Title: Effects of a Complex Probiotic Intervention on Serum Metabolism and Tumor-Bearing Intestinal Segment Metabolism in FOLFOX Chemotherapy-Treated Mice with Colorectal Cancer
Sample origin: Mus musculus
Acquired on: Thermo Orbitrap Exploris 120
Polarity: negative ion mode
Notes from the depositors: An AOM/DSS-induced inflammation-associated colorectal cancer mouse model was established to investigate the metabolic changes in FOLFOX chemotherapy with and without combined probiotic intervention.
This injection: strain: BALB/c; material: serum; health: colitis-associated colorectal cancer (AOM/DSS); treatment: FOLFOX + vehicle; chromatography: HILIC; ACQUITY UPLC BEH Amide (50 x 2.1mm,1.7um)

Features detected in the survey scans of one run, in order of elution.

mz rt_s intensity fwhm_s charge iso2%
891.006 91 1.9e5 25 - -
782.005 91 1.9e5 7 - -
933.256 91 1.8e5 16 - -
1053.509 91 1.8e5 19 - -
1146.267 91 1.7e5 15 - -
551.992 91 1.7e5 21 - -
519.244 91 4.8e5 6 1 -
351.056 91 3.5e5 4 - -
813.567 91 3.5e5 11 - -
1105.015 91 3.5e5 27 - -
874.004 91 3.0e5 25 - -
93.287 91 2.4e5 13 - -
1092.267 91 1.8e5 9 - -
1185.020 91 1.6e5 10 - -
1131.517 91 1.3e5 8 - -
1003.672 91 1.3e5 5 - -
897.595 91 1.3e5 3 - -
311.222 92 7.2e5 8 1 -
1013.347 92 2.9e5 29 - -
1005.683 92 2.7e5 5 1 47
494.279 92 2.7e5 10 - -
1107.012 92 2.6e5 19 - -
1170.772 92 2.5e5 21 - -
1052.344 92 2.2e5 30 - -
1160.016 92 2.0e5 16 - -
164.057 92 1.7e5 5 - -
1143.272 92 1.2e5 9 - -
93.733 92 1.1e5 7 - -
93.511 93 4.6e5 13 - -
1010.760 93 3.1e5 17 - -
730.000 93 3.0e5 29 - -
943.342 93 2.4e5 11 - -
944.675 93 2.4e5 29 - -
220.031 93 2.2e5 7 - -
1145.764 93 1.9e5 26 - -
1031.018 93 1.7e5 27 - -
771.250 93 1.5e5 5 - -
1017.343 93 4.2e5 29 - -
93.623 93 2.2e5 13 - -
942.760 93 2.0e5 15 - -
